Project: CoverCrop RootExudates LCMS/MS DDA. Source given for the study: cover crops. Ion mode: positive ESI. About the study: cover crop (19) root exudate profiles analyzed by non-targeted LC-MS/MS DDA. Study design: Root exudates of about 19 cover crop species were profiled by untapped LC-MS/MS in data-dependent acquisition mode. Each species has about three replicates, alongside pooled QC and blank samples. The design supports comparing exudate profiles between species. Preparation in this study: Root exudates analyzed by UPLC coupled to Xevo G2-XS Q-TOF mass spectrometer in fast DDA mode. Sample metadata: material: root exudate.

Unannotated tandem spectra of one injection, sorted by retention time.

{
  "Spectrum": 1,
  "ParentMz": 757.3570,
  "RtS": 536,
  "mz_values": [277.0792,329.2147,348.1341,377.2060,389.0322,403.1196,412.1749,416.3198,418.1866,448.2435,577.3842,577.4257,578.3975,605.3517,643.4098,650.0406,659.4015,672.7927,674.0381,675.2993,677.4067,696.8510,697.3271,704.8778,711.4056,714.3835,726.4759,757.3531],
  "intensity_values": [10,16,8,10,9,10,9,12,8,12,43,18,29,12,9,13,86,50,12,11,18,8,10,9,8,8,14,100]
}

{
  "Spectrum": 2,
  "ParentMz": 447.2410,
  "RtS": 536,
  "mz_values": [221.1196,233.0962,236.1759,254.2192,260.1191,261.2020,262.1529,262.9931,275.1676,278.8171,281.2169,299.1910,332.2438,347.1466,348.1429,351.2504,353.1727,359.1048,367.1554,371.0981,371.8572,387.1514,406.2497,411.2293,411.2841,430.1731,430.3722,447.2386],
  "intensity_values": [28,21,19,22,23,21,29,19,37,20,21,31,22,28,39,26,28,21,33,19,23,20,38,20,20,26,21,100]
}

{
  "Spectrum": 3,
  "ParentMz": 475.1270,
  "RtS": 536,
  "mz_values": [97.0423,135.1272,136.0709,151.0726,164.0699,195.0647,204.1137,221.1507,252.1633,258.1885,259.1358,311.1696,318.1754,318.6943,339.1151,351.1425,352.1414,355.1465,364.0613,375.1448,380.2671,383.1867,393.3083,399.2522,433.2433,437.6893,440.3793,458.3952],
  "intensity_values": [19,22,10,21,11,12,10,24,25,12,13,11,12,13,11,10,25,100,17,29,13,10,31,11,14,12,11,12]
}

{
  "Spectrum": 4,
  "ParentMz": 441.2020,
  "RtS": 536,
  "mz_values": [85.0672,109.1104,147.0806,167.1040,167.1182,169.0409,189.0172,193.1011,215.0255,251.0894,274.1217,297.2190,309.2937,314.2161,315.1174,315.1358,316.1284,319.0195,327.1487,341.3209,344.2732,345.1241,370.3245,379.2621,386.2732,400.1974,401.1656,401.2183],
  "intensity_values": [11,15,12,70,10,10,30,12,10,14,16,11,23,9,100,19,20,10,10,11,9,9,10,11,19,17,14,11]
}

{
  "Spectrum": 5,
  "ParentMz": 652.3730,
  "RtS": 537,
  "mz_values": [270.2151,299.1368,318.0713,318.0938,330.2277,352.1368,352.2212,360.6708,383.1310,394.1473,399.2394,409.0816,423.1628,441.1541,444.0042,479.2058,519.7872,525.4304,537.2165,555.0862,557.3434,565.2400,598.1769,611.2785,611.4374,635.2928,652.3673,652.3817],
  "intensity_values": [14,14,12,11,12,13,13,18,17,11,11,10,12,11,12,14,11,18,13,13,19,15,18,11,15,12,44,100]
}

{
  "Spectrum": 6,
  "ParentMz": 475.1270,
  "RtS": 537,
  "mz_values": [109.1066,209.1663,221.0255,235.1684,245.1304,259.1375,276.2989,333.0434,337.1685,342.1851,353.0911,355.1528,355.1742,366.2119,369.1563,389.2340,393.1446,394.1155,394.3097,411.1961,414.1998,430.1921,434.3776,435.1421,435.2186,439.3117,467.0931,467.1918],
  "intensity_values": [17,14,14,21,13,12,11,13,12,12,17,100,52,11,12,12,11,17,12,12,16,11,12,13,19,19,19,13]
}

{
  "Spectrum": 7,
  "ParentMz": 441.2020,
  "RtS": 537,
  "mz_values": [109.1065,146.9882,167.1045,168.1452,171.0428,176.1543,186.0963,189.0178,215.1030,224.1570,225.0577,266.1050,268.1331,273.1614,286.2323,315.1171,316.1189,316.1294,327.1479,340.3234,342.8131,355.1568,359.1662,377.2405,395.2426,401.1935,401.2368,441.1997],
  "intensity_values": [14,15,65,10,9,6,17,19,7,7,6,7,6,8,6,100,14,18,9,6,7,6,9,7,10,9,9,61]
}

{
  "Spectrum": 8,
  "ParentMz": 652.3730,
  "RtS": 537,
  "mz_values": [112.1152,167.1168,182.1111,273.1850,275.1255,298.9812,306.1487,354.2285,370.9723,376.1508,382.1681,405.1678,417.7322,436.1397,437.2391,444.0981,449.2130,478.2307,533.3010,549.3674,557.3997,606.3641,608.8303,609.3859,621.2996,629.2975,634.1680,635.2539],
  "intensity_values": [41,42,38,36,41,50,52,35,35,39,100,33,42,50,47,47,38,35,38,55,35,45,39,36,35,41,82,38]
}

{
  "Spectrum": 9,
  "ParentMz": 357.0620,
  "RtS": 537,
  "mz_values": [78.9868,134.1076,135.0793,146.1136,149.1337,150.1015,157.0998,159.1168,175.1223,177.1633,183.0403,185.1296,187.1478,205.1578,206.1540,206.1632,208.1322,215.1475,216.1473,220.1396,227.0895,231.2026,232.1716,233.1549,234.1575,238.1014,244.1422,297.2071],
  "intensity_values": [7,7,9,10,13,8,9,16,11,13,8,8,27,86,14,22,14,35,23,11,10,7,7,100,9,10,9,7]
}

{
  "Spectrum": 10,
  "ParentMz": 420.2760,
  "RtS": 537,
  "mz_values": [81.0804,109.1049,111.0452,135.1131,142.1655,167.0768,183.0967,189.1676,200.0774,201.1355,219.1840,222.1496,233.2210,249.0920,262.1552,276.1937,278.1695,288.1703,292.2068,293.1774,311.1762,320.2286,320.2630,323.2459,339.1867,349.2481,359.3191,375.2504],
  "intensity_values": [37,36,56,31,37,61,29,35,37,33,29,47,100,32,57,33,40,55,43,37,75,69,76,32,84,33,35,32]
}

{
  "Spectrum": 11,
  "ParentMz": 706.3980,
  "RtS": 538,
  "mz_values": [131.0814,151.0737,207.0637,300.1595,349.1877,411.1843,412.1586,424.7064,456.2838,457.2204,522.2361,525.0225,526.2413,565.5137,566.5123,598.8196,608.4777,617.2180,619.3035,623.9822,624.1492,642.2036,645.8414,660.1445,679.1484,681.2112,686.6859,689.3612],
  "intensity_values": [52,42,74,100,79,54,63,43,48,45,67,45,76,66,46,42,49,100,70,40,54,60,100,40,46,66,40,45]
}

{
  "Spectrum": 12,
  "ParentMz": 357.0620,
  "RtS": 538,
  "mz_values": [107.0852,119.0802,122.1039,125.0975,135.1175,147.1187,149.1359,157.1006,177.0936,177.1628,178.1687,187.1475,187.1606,191.1153,197.1225,205.1592,206.1654,213.0423,215.1376,215.1469,219.1381,233.1543,234.1554,234.1666,265.1747,265.1865,290.1095,317.2102],
  "intensity_values": [5,4,4,5,8,11,18,4,4,5,5,26,10,5,6,71,9,5,8,10,9,100,17,18,5,5,5,5]
}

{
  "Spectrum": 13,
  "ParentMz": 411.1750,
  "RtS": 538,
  "mz_values": [121.0990,140.9929,142.1247,156.9796,158.1203,171.1109,201.0684,208.1320,220.2087,222.1812,229.1005,235.1063,271.0840,277.1183,277.1451,297.1494,312.1675,327.2421,330.1523,348.1952,351.2928,359.1953,370.1369,370.2366,370.2601,371.1660,379.1746,394.3209],
  "intensity_values": [27,30,53,29,35,36,30,33,41,36,40,27,40,32,39,35,61,37,29,30,100,76,33,40,28,45,33,30]
}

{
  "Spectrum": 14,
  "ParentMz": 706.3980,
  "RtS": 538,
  "mz_values": [207.0674,249.0958,269.1332,369.2282,373.1164,389.3369,422.1439,435.1933,436.2177,453.1152,459.1513,495.2274,537.2776,559.4153,565.5129,566.5291,574.0305,583.3549,583.4725,601.1571,616.4670,624.3701,641.7584,650.1334,659.1676,667.0649,671.7747,689.0923],
  "intensity_values": [25,26,25,82,42,62,29,31,35,24,29,49,24,31,100,26,25,48,44,57,26,51,28,29,27,25,34,37]
}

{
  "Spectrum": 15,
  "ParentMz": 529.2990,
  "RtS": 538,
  "mz_values": [149.0318,161.0685,208.0689,225.1070,227.2183,238.1136,241.1117,249.9601,319.2268,323.1591,365.1606,399.2424,403.0618,412.3571,417.1879,417.2108,423.3000,434.1601,436.1783,440.2332,443.2726,448.6867,467.2837,470.2404,488.2303,502.2604,511.2927,529.2940],
  "intensity_values": [13,24,13,14,9,10,8,10,18,17,12,19,18,8,11,39,8,13,11,16,12,10,10,8,12,33,10,100]
}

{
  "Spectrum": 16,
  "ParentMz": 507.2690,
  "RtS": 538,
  "mz_values": [95.0825,137.1343,149.1405,154.1043,175.1521,177.0809,184.0697,232.1505,241.1946,255.0919,261.2243,263.0945,269.0996,287.9873,333.1773,338.1704,341.1872,341.2062,352.1532,352.1737,352.1890,359.1996,364.7514,439.2355,439.2925,461.2226,465.2139,489.3168],
  "intensity_values": [38,76,69,88,78,86,65,65,39,44,46,51,39,38,61,88,72,54,65,42,91,100,56,88,50,43,40,40]
}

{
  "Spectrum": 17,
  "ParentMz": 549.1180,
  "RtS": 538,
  "mz_values": [158.0577,161.0989,210.0751,237.0733,265.1428,275.1721,281.1180,297.1952,318.9963,337.1292,341.1845,364.2703,368.9826,401.1729,402.1751,403.2233,416.2318,452.2109,460.2092,463.1627,464.2594,468.0352,474.1895,506.2804,508.1796,520.3163,532.4108,532.4419],
  "intensity_values": [14,14,13,18,22,15,16,20,20,15,15,19,16,100,22,13,16,14,14,17,15,14,33,37,15,16,28,30]
}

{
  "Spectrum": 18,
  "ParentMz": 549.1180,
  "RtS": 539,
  "mz_values": [133.0904,135.1149,148.0876,213.1663,219.1455,238.1365,275.1700,284.0959,311.1491,330.0945,361.1954,379.1538,401.1683,401.1862,418.3763,467.2682,468.2814,504.0897,508.3434,521.3729,522.3301,531.2160,531.3411,531.3819,532.2914,532.3530,532.4037,532.4396],
  "intensity_values": [22,21,21,22,19,37,22,24,24,27,23,28,34,51,27,26,27,22,22,20,27,21,34,37,28,52,24,100]
}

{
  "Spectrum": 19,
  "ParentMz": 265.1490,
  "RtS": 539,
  "mz_values": [93.0734,105.0744,107.0951,121.1019,133.1034,135.1215,145.1021,147.0884,147.1216,149.0233,149.0902,149.1074,149.1347,153.0557,163.1085,163.1196,173.0752,204.1554,205.1612,208.0869,208.0954,219.1710,235.1349,236.1307,249.1529,250.1534,250.1655,251.1544],
  "intensity_values": [14,18,20,53,14,22,28,13,16,27,21,16,30,43,22,20,14,16,40,39,14,13,74,25,40,100,74,13]
}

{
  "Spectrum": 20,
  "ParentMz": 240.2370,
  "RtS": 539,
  "mz_values": [58.0720,72.0788,91.0537,102.0880,102.0947,103.0608,105.0376,105.0692,107.0842,124.0651,129.0702,130.0799,143.0869,149.1302,154.0781,156.9016,157.0760,157.1014,158.1612,159.0214,159.1581,165.0655,172.0856,185.1337,196.1163,197.0613,200.1985,227.1074],
  "intensity_values": [64,22,99,60,43,28,40,40,39,50,24,24,69,24,24,25,42,24,39,100,38,30,36,56,65,62,23,23]
}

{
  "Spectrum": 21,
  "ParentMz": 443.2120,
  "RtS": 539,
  "mz_values": [57.0334,81.0727,111.0467,169.1218,206.2294,223.1489,248.1761,257.1618,265.1002,275.1579,277.1627,301.1135,317.1368,317.1597,318.1460,321.1317,323.1578,326.3818,352.1347,361.1483,367.1479,373.2704,385.2565,385.6784,402.2097,425.0192,426.3478,443.2059],
  "intensity_values": [3,5,3,8,4,3,3,3,3,3,3,3,21,8,6,5,6,3,4,4,3,4,6,7,10,6,4,100]
}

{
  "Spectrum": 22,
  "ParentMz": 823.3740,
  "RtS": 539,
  "mz_values": [130.0412,207.0720,225.0051,263.0693,273.1511,319.2402,357.0872,373.1687,409.0402,412.0752,543.1892,579.1934,601.3398,606.8557,614.2246,619.1882,651.6631,659.2496,684.0613,684.2950,727.3195,777.3040,779.3818,779.4100,780.3942,780.5427,783.0535,823.3717],
  "intensity_values": [4,2,3,3,3,2,2,2,2,2,2,2,2,2,4,4,8,3,10,2,5,3,4,6,4,2,2,100]
}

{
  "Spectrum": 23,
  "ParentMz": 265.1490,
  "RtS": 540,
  "mz_values": [93.0730,105.0671,107.0883,119.0903,121.1008,121.1085,128.0306,135.0816,135.1233,149.0228,149.0306,153.1035,161.1030,166.0434,172.1091,173.1252,177.1677,187.1468,205.1653,208.0876,208.1010,219.1758,235.1376,249.1430,249.1555,250.1562,251.1580,251.1688],
  "intensity_values": [9,7,8,8,29,6,8,12,7,9,11,7,9,11,7,6,6,6,14,16,7,14,73,7,8,100,20,7]
}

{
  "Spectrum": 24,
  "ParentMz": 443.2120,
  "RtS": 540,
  "mz_values": [119.0846,124.0542,130.0475,148.0872,151.1441,156.1193,169.1245,185.1359,200.0709,208.1379,248.1471,258.2284,274.1513,317.1357,322.2424,345.2572,347.9976,358.2805,360.2848,361.2870,362.1626,383.2011,395.2054,396.2548,403.2880,408.2703,425.2459,443.2075],
  "intensity_values": [5,3,3,3,4,5,6,4,3,5,3,3,3,15,3,5,3,9,3,3,5,4,4,3,5,4,7,100]
}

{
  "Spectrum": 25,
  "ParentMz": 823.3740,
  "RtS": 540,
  "mz_values": [117.0523,140.0434,168.1428,182.0471,206.0792,209.1904,395.9124,407.2027,420.2090,447.1898,561.1403,566.6725,572.2750,591.1727,593.7766,595.3406,616.3102,622.4387,641.3286,650.3681,657.3536,675.1281,778.4006,779.3690,779.3974,780.3673,788.4719,823.3700],
  "intensity_values": [2,2,2,2,2,2,2,4,2,4,5,3,3,4,2,2,3,2,2,4,7,2,2,4,3,4,3,100]
}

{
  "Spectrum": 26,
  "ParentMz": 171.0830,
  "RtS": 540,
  "mz_values": [91.0542,103.0569,104.0598,115.0520,116.0643,127.0523,128.0634,129.0687,130.0717,130.0795,141.0705,141.0798,142.0637,142.0737,142.0851,143.0687,144.0878,152.0709,153.0698,154.0730,154.0806,155.0803,156.0805,156.0898,156.1046,157.0612,157.0954,157.1063],
  "intensity_values": [2,3,3,3,4,13,100,2,5,3,25,4,5,9,8,2,4,6,2,2,3,2,2,13,3,3,3,6]
}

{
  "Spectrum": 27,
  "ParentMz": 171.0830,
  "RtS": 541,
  "mz_values": [115.0522,115.0657,116.0486,117.0713,126.0489,127.0542,127.0591,128.0624,129.0586,129.0686,131.0676,141.0691,141.0843,142.0776,143.0755,143.0831,144.0853,144.0948,148.1324,156.0916,157.0737],
  "intensity_values": [8,4,2,2,2,19,7,100,2,11,3,22,5,19,5,11,2,5,2,9,4]
}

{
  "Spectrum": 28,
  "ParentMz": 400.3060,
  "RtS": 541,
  "mz_values": [112.0901,121.1011,187.1080,220.0784,239.1323,239.2360,283.2644,284.2695,285.2819,296.2876,297.3009,299.1897,354.2040,359.1618],
  "intensity_values": [3,3,4,2,3,3,100,13,2,5,22,3,2,2]
}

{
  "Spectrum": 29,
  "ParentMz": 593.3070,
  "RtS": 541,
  "mz_values": [217.1200,289.1572,327.1576,328.1637,452.2424,452.2598,593.3062],
  "intensity_values": [3,5,100,14,4,2,12]
}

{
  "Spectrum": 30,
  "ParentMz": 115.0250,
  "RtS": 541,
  "mz_values": [61.0089,63.0190,65.0333,65.0390,74.0167,75.0112,88.0323,89.0388,89.0437,91.0158,113.0371],
  "intensity_values": [18,15,21,64,19,17,18,98,100,22,23]
}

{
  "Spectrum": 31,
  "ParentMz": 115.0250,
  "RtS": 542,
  "mz_values": [62.0171,63.0212,63.0266,65.0421,87.0233,89.0327,89.0401],
  "intensity_values": [13,18,11,37,11,18,100]
}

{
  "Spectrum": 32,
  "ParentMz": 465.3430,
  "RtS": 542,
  "mz_values": [95.0492,95.0901,110.0583,111.0425,128.0700,129.0601,146.0719,166.0895,182.1587,210.1501,211.1544,211.1634,221.1600,238.2141,239.2348,256.2379,266.1714,266.1861,340.1075,347.2311,365.2800,372.8436,375.2544,384.2841,409.1990,424.1510,425.1775,425.2135],
  "intensity_values": [4,6,4,12,18,4,3,4,6,100,6,10,3,6,4,8,4,7,3,3,11,7,5,3,3,3,4,5]
}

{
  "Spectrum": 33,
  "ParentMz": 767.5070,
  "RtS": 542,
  "mz_values": [112.1230,257.1868,355.0921,363.3300,365.1730,380.2130,382.1682,409.1925,413.1345,484.1717,499.2075,501.1897,501.2171,525.2833,543.2214,558.7124,585.2975,616.4214,626.9750,646.2330,646.9903,676.3586,680.3030,714.3298,714.4917,719.4539,727.0943,767.5169],
  "intensity_values": [4,3,2,2,2,2,2,3,4,2,2,2,5,3,3,3,6,3,2,2,2,3,4,2,3,2,3,100]
}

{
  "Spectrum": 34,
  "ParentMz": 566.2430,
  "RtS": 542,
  "mz_values": [105.0352,133.0947,163.0773,163.1137,170.0972,189.1697,210.0904,230.1004,274.1022,281.1047,301.0427,301.0746,335.1237,339.1727,341.1797,375.1737,380.1707,401.3391,408.2548,428.2558,433.2328,439.2771,490.2852,525.3159,529.2939,531.2194,548.3625,549.2881],
  "intensity_values": [7,12,9,9,7,8,7,9,7,7,9,100,7,7,15,7,10,12,8,12,8,8,14,21,10,10,10,9]
}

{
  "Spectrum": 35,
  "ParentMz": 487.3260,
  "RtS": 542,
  "mz_values": [109.0629,139.0874,143.0746,149.1364,160.0480,173.1389,197.0555,201.1249,203.1928,205.0440,206.1015,224.0943,245.1242,265.1001,265.2529,294.0414,305.1951,325.1433,364.1381,364.6552,367.1745,400.2498,405.1450,426.7606,446.2923,449.4224,451.2895,469.3133],
  "intensity_values": [52,64,49,48,54,49,38,39,41,39,39,39,41,39,41,54,74,100,62,72,46,67,41,41,41,100,39,62]
}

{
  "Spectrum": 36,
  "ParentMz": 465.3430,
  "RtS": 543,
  "mz_values": [83.0489,100.1079,111.0411,121.1005,128.0702,135.1141,139.1168,161.0627,175.1513,182.1536,207.0669,210.1503,211.1561,228.1617,233.1557,245.0744,256.2278,296.2979,329.1536,332.0488,337.2274,350.2821,358.1481,367.1413,378.1770,384.1500,403.3362,420.1489],
  "intensity_values": [6,6,6,5,10,7,9,7,5,21,7,100,6,5,5,8,7,6,5,5,5,5,12,6,5,5,7,6]
}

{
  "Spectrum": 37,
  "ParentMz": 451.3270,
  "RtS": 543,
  "mz_values": [100.0389,182.1179,183.1221,198.9785,200.1311,201.1373,202.9146,227.1259,239.9266,252.1590,252.2307,253.2405,264.1582,309.1553,331.3064,335.1920,350.6989,352.3488,367.1661,369.1385,369.1677,370.1330,370.1542,411.2455,433.2788],
  "intensity_values": [9,100,7,4,3,2,2,2,2,11,13,4,4,2,3,2,2,2,3,3,3,2,2,3,4]
}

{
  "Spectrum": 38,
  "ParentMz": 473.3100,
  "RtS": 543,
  "mz_values": [149.0914,177.1158,187.0333,201.0502,209.0868,218.1667,222.1235,244.1793,249.0498,252.1073,274.2128,303.2340,309.1559,309.1755,309.1906,327.2386,344.8582,345.2473,351.1342,371.1817,372.2237,379.3709,383.6956,387.1460,389.2629,390.3037,428.2105,440.8455],
  "intensity_values": [7,6,14,6,6,6,7,8,7,16,6,7,15,16,6,6,7,8,100,6,8,8,6,6,8,11,7,6]
}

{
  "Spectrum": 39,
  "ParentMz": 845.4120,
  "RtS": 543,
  "mz_values": [206.0550,241.1188,296.2938,363.3218,367.1372,501.3354,502.3400,522.9893,619.1929,621.5494,635.0907,640.3058,642.1390,652.3470,665.4351,665.4561,666.4531,716.2228,736.3832,747.4352,747.4591,759.3582,817.9602,827.3244,827.3973,828.5088,837.4532,845.4182],
  "intensity_values": [5,3,3,3,3,100,19,3,4,3,4,4,4,3,9,18,4,3,4,6,20,3,6,4,4,3,4,85]
}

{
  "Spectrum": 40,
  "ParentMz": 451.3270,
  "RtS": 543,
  "mz_values": [100.0415,121.1102,127.0942,132.0875,156.0681,159.0123,179.1091,182.1175,182.1284,183.1199,224.1048,229.1230,252.1582,252.1682,252.2273,252.2432,270.2429,294.3063,303.1952,352.2296,362.1816,369.1539,369.1699,371.0282,411.2104,416.2969,434.2835,435.2441],
  "intensity_values": [28,9,10,6,5,6,5,100,34,6,6,6,7,6,10,14,7,6,7,5,5,9,7,6,6,6,6,6]
}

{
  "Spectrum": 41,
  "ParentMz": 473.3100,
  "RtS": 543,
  "mz_values": [96.0816,107.0855,117.0735,129.0927,140.9646,153.1280,208.1415,216.0806,226.0837,263.0970,270.1167,272.1946,277.1319,279.1187,301.1747,332.1622,336.1725,348.7724,351.1261,351.1431,379.2478,391.2585,392.1510,413.2029,419.1697,442.2130,456.2410,456.3989],
  "intensity_values": [11,8,6,14,13,6,9,8,9,8,9,7,6,6,7,8,12,7,100,27,6,7,6,10,11,12,20,7]
}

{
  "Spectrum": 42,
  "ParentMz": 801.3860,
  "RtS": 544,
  "mz_values": [90.0654,150.0293,341.1779,357.2287,391.2034,432.7072,457.2600,474.2068,487.0848,545.2566,559.6882,621.4078,622.4000,655.3408,657.4106,679.0845,703.4153,703.4414,715.0373,721.4340,722.7985,727.3942,731.4060,741.0912,754.8889,756.3313,783.4333,793.3645],
  "intensity_values": [29,27,37,32,31,36,30,52,29,44,38,39,51,35,46,27,72,100,33,31,30,32,65,27,35,67,32,32]
}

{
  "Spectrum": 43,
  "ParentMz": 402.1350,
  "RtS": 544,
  "mz_values": [138.0253,174.9324,195.1307,210.0948,211.1300,217.1665,221.0744,226.1331,237.1513,239.1533,252.1198,266.2331,268.1399,277.1521,277.1795,283.2579,284.1255,286.2269,300.1702,320.2614,342.2013,343.1396,345.1718,356.0961,357.2399,361.2327,361.2726,367.1506],
  "intensity_values": [29,31,46,31,38,100,37,41,32,31,31,47,31,66,60,35,34,78,53,43,62,35,38,53,51,90,34,32]
}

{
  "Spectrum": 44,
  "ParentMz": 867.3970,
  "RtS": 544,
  "mz_values": [179.0012,221.1402,250.1754,273.2536,367.1509,422.0411,422.6806,493.1743,523.2611,524.1476,545.3140,584.2983,603.6383,610.2772,613.9781,638.2851,710.2367,729.8558,776.0383,792.1572,793.4269,810.1075,823.4175,828.4708,839.4526,839.9000,849.3619,867.4029],
  "intensity_values": [2,3,2,2,5,2,2,2,5,3,3,2,2,4,2,3,2,4,2,2,2,2,4,2,3,5,2,100]
}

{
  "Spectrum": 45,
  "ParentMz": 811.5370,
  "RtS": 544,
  "mz_values": [207.0846,359.1978,367.1544,381.1307,383.1361,406.2339,489.2584,495.2845,517.2336,533.2167,555.1920,566.7600,578.1041,582.7906,598.1986,598.2480,613.4075,682.1753,689.9523,696.2197,721.2536,772.3254,776.4190,783.3979,793.3325,794.3907,803.1514,811.5344],
  "intensity_values": [5,4,3,4,5,5,5,4,3,4,5,4,3,4,4,7,4,7,5,5,4,4,5,3,5,7,5,100]
}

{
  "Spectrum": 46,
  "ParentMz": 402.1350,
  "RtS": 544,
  "mz_values": [83.0870,110.0327,116.0070,123.0433,131.0653,133.1068,164.1445,221.0499,226.1462,241.0555,243.0808,246.1445,253.1647,261.1362,275.0782,283.2581,283.2730,290.1219,297.1298,315.1240,320.1014,321.2398,330.1998,333.2379,341.0319,361.0810,361.2368,375.1589],
  "intensity_values": [53,68,49,93,58,72,70,51,77,81,58,47,91,60,72,51,61,91,100,93,53,65,51,79,49,54,87,67]
}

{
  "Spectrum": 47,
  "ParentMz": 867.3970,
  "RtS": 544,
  "mz_values": [225.0098,306.0888,323.1671,394.4833,401.1019,419.2400,444.1345,462.2334,477.3451,499.2941,507.8200,522.7417,523.2996,524.2831,546.0050,547.0029,580.2726,591.2432,595.2473,603.4224,715.2234,739.7364,785.3135,824.0262,827.1003,844.8912,860.9940,867.4075],
  "intensity_values": [5,2,2,2,1,2,3,1,2,2,2,2,1,5,2,1,2,1,1,2,2,1,2,2,2,2,2,100]
}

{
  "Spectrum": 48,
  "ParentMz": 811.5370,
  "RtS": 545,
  "mz_values": [116.1103,149.0254,176.0982,212.2061,285.1511,322.1345,337.2593,363.1311,367.1687,411.2384,490.3425,565.2270,570.7334,574.2435,591.2097,597.2197,599.3500,667.3362,687.3702,728.2973,730.0215,736.1638,769.2438,769.9220,788.9608,793.3055,807.2116,811.5444],
  "intensity_values": [4,6,4,5,4,8,4,4,5,6,8,5,4,4,5,4,4,10,7,4,6,7,5,4,8,4,5,100]
}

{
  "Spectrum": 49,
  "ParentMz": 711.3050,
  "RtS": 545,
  "mz_values": [116.1114,225.0957,253.1938,263.0930,290.2004,295.1641,354.9377,361.1480,367.1523,367.2130,368.1482,368.1871,408.0864,423.2502,434.2778,437.2099,441.1752,472.5623,477.1736,533.3474,541.6827,561.3607,571.2756,620.3062,647.2000,670.3044,681.2603,711.3104],
  "intensity_values": [3,4,3,4,5,4,3,6,97,4,8,3,3,4,4,3,6,5,3,3,3,3,7,3,3,6,3,100]
}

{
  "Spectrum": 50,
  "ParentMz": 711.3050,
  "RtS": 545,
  "mz_values": [93.0703,191.1207,206.0541,265.1055,274.2252,352.1783,363.1255,365.1058,367.1525,368.1460,377.1660,377.2754,378.2202,385.1653,430.1048,482.1810,489.2417,515.1915,544.0931,559.7152,594.8383,595.9819,607.3084,631.3774,649.4383,653.3636,657.8008,666.3087],
  "intensity_values": [4,7,4,5,6,5,7,5,100,14,4,4,9,10,5,5,6,8,5,5,5,6,6,8,5,9,7,5]
}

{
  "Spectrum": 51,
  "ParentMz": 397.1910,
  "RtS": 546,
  "mz_values": [69.0719,137.1321,142.1626,170.1092,211.1010,228.1449,248.1377,256.1719,260.0959,270.2021,277.0979,294.7603,295.1369,300.1561,303.0524,310.1839,325.2971,335.2037,345.3128,347.0660,356.2195,357.1277,357.1387,357.1530,357.1695,357.2561,358.2426,369.7666],
  "intensity_values": [28,41,46,34,16,13,11,13,13,11,13,21,14,11,51,31,11,14,12,12,11,30,100,61,19,13,23,14]
}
